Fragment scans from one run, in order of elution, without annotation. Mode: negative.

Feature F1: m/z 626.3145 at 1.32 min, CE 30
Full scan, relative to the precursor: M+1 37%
m/z | 61.9886
Abund | 10000

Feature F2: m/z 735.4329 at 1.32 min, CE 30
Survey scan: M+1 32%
m/z | 735.4393 | 735.4080 | 735.5341
Abund | 10000 | 2527 | 2189

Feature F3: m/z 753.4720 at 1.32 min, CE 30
m/z | 750.5552 | 753.4711 | 304.2314 | 303.2269 | 570.4905 | 446.3093 | 570.4702 | 750.6143 | 331.2603 | 573.5025 | 570.5239 | 59.0150
Abund | 10000 | 1867 | 1554 | 1448 | 780 | 627 | 425 | 325 | 324 | 285 | 142 | 137

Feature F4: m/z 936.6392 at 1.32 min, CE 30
m/z | 904.5508 | 876.6234 | 774.5175 | 862.6317 | 796.6049 | 750.5297 | 862.6185 | 633.3595 | 876.6732 | 846.5999 | 810.6269 | 774.5700 | 814.6281
Abund | 10000 | 2543 | 1594 | 971 | 746 | 664 | 647 | 554 | 522 | 513 | 502 | 491 | 377

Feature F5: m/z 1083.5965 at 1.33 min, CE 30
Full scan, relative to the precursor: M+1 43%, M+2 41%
m/z | 957.5617 | 936.5668 | 397.1396 | 681.3482 | 904.5792 | 936.6541 | 751.5430 | 125.0379 | 655.2985 | 673.3399 | 275.1956 | 936.5923 | 397.1242
Abund | 10000 | 5859 | 2147 | 1562 | 1440 | 1099 | 984 | 937 | 919 | 621 | 596 | 549 | 477

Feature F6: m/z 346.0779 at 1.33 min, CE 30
m/z | 151.9973 | 126.0200 | 186.0356 | 66.0004 | 124.0021 | 112.0436 | 148.0395 | 61.9890
Abund | 10000 | 8477 | 5723 | 3635 | 3115 | 2073 | 1361 | 660

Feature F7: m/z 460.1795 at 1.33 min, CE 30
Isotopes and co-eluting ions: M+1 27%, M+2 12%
m/z | 61.9884 | 403.2653 | 320.0789
Abund | 10000 | 3235 | 607

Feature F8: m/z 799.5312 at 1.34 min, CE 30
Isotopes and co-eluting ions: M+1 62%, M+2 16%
m/z | 61.9893 | 750.5456 | 725.5255 | 799.5429 | 739.5151 | 739.4587 | 570.4672 | 570.4894 | 739.5674 | 276.2022 | 45.9939
Abund | 10000 | 8145 | 2759 | 2352 | 1566 | 870 | 764 | 688 | 348 | 319 | 217

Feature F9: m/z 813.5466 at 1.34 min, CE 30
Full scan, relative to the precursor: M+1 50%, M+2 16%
m/z | 61.9891 | 813.5511 | 753.5502 | 750.5498 | 739.5095 | 810.6494 | 739.5441 | 752.5842 | 752.5401 | 303.2321 | 753.5970
Abund | 10000 | 1925 | 1279 | 1152 | 845 | 729 | 224 | 201 | 150 | 127 | 100

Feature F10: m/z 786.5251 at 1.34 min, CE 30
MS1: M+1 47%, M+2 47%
m/z | 786.5317 | 750.5490 | 570.4841 | 726.5446 | 748.5469 | 179.0536 | 723.5283
Abund | 10000 | 4844 | 131 | 114 | 110 | 59 | 54

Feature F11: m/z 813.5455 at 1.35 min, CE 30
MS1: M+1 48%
m/z | 61.9887 | 813.5487 | 753.5668 | 739.5126 | 750.5459 | 752.5726 | 752.5536 | 786.5072 | 738.4955
Abund | 10000 | 4609 | 1642 | 924 | 899 | 277 | 253 | 166 | 113

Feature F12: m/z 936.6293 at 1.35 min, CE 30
m/z | 904.5578 | 862.6222 | 876.6431 | 774.5267 | 814.5909 | 810.6706 | 846.5788 | 301.2159
Abund | 10000 | 1589 | 916 | 845 | 646 | 330 | 321 | 297

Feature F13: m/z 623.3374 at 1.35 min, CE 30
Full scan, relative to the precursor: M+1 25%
m/z | 327.2340 | 283.2438 | 253.0874 | 579.2219 | 579.2551 | 253.0967 | 111.0188 | 365.2725 | 347.2490 | 283.2666 | 143.0337 | 235.0828
Abund | 10000 | 1372 | 1300 | 828 | 567 | 547 | 458 | 277 | 202 | 183 | 173 | 111

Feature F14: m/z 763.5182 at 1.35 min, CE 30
m/z | 763.4686
Abund | 10000

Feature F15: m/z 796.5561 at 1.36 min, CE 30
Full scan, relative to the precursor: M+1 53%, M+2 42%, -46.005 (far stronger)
m/z | 736.5354 | 750.5472 | 763.4664 | 556.4768 | 796.5611 | 179.0547 | 119.0358
Abund | 10000 | 1920 | 986 | 260 | 247 | 145 | 110

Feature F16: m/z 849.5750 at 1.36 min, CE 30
m/z | 750.5594 | 737.5231 | 737.5458 | 849.5719 | 775.5233 | 764.4891 | 98.0238 | 775.5585 | 767.5049 | 736.5365 | 764.4669 | 728.5361 | 789.5610 | 775.5975 | 335.2310 | 54.0344 | 337.2316 | 815.5656
Abund | 10000 | 3305 | 2974 | 2836 | 2710 | 2690 | 2589 | 2033 | 1854 | 1651 | 1177 | 985 | 684 | 677 | 668 | 536 | 447 | 347

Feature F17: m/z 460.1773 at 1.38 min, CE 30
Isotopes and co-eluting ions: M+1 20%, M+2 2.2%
m/z | 61.9886 | 403.2601
Abund | 10000 | 1643

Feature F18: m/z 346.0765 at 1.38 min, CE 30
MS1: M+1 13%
m/z | 152.0005 | 186.0445 | 65.9984 | 126.0222 | 148.0457 | 134.0489 | 286.0532 | 112.0401 | 143.0398 | 61.9893
Abund | 10000 | 5688 | 4519 | 3901 | 3384 | 2683 | 2352 | 1963 | 554 | 365

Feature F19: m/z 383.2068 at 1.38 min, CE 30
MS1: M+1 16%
m/z | 347.2599 | 365.2670 | 97.0296 | 99.0823 | 139.0741
Abund | 10000 | 1248 | 161 | 150 | 104

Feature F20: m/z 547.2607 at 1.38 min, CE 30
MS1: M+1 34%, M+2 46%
m/z | 251.1979 | 503.2302 | 347.2690 | 459.2512 | 474.2156 | 503.2606
Abund | 10000 | 6886 | 5084 | 4385 | 2600 | 2295

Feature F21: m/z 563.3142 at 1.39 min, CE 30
m/z | 327.2319 | 283.2437 | 253.0971 | 365.2647 | 347.2549 | 563.3145 | 253.2113 | 89.0288 | 229.1961 | 161.0465 | 61.9888
Abund | 10000 | 2942 | 2583 | 583 | 527 | 310 | 277 | 205 | 198 | 166 | 137

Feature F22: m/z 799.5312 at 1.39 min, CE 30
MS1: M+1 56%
m/z | 61.9892 | 799.5369 | 725.5209 | 739.5543 | 738.5768 | 752.5594 | 307.1882 | 725.5568
Abund | 10000 | 1658 | 533 | 344 | 301 | 260 | 139 | 128

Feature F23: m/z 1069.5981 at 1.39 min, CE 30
m/z | 111.0205 | 957.5474 | 957.5837 | 681.3516 | 397.1398 | 301.2192 | 699.3800 | 923.5026 | 681.3198 | 655.3275 | 379.1312 | 1009.5819 | 737.5474 | 725.3496
Abund | 10000 | 6030 | 3352 | 1979 | 1510 | 1504 | 1432 | 1316 | 1272 | 1248 | 1054 | 1032 | 588 | 583

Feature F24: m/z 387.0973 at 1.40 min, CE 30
m/z | 316.1567 | 114.0016 | 286.0903 | 255.2303 | 59.0156 | 369.2084 | 284.0752 | 259.0761 | 81.0327 | 69.0356
Abund | 10000 | 5186 | 4322 | 4084 | 3533 | 2947 | 2585 | 2469 | 920 | 425

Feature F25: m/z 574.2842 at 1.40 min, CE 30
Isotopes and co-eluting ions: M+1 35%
m/z | 61.9888 | 277.2187 | 278.2209 | 275.2031 | 276.2083
Abund | 10000 | 1001 | 944 | 235 | 118

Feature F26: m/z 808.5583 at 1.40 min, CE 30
m/z | 748.5237 | 748.5449 | 748.5736 | 808.5462 | 568.4715 | 750.5322 | 723.5190 | 687.5229 | 628.5750 | 619.4189 | 143.0338 | 61.9915 | 796.5267 | 750.5630 | 101.0252 | 89.0261 | 119.0371
Abund | 10000 | 8458 | 3297 | 2534 | 2429 | 1046 | 1028 | 1001 | 638 | 634 | 609 | 501 | 359 | 349 | 256 | 240 | 208

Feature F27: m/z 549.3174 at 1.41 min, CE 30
m/z | 253.2172 | 464.3169 | 253.0902 | 252.2061 | 61.9894 | 161.0419 | 59.0142
Abund | 10000 | 1746 | 1649 | 515 | 357 | 329 | 224

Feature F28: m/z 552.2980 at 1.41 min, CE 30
m/z | 256.2365 | 61.9882 | 255.2299 | 254.2180 | 255.2460 | 253.2233
Abund | 10000 | 6299 | 2428 | 1615 | 540 | 537

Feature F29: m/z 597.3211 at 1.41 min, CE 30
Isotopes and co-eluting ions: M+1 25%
m/z | 301.2171 | 253.0900 | 257.2318 | 273.1851 | 111.0178 | 87.0104 | 61.9929 | 229.2108 | 301.2489 | 235.0873
Abund | 10000 | 1871 | 1158 | 972 | 479 | 349 | 253 | 243 | 186 | 164

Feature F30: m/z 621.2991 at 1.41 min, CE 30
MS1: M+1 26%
m/z | 577.2435 | 111.0197 | 513.2321 | 547.3420 | 513.2529 | 202.1523 | 390.1835 | 41.9999
Abund | 10000 | 5283 | 768 | 317 | 307 | 193 | 179 | 117

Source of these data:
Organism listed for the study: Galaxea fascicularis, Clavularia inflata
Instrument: ABI Sciex 6600 TripleTOF
Time: 72 h
Material: whole coral holobiont
Method: HILIC, negative mode
Treatment: control (27 °C)
Sample: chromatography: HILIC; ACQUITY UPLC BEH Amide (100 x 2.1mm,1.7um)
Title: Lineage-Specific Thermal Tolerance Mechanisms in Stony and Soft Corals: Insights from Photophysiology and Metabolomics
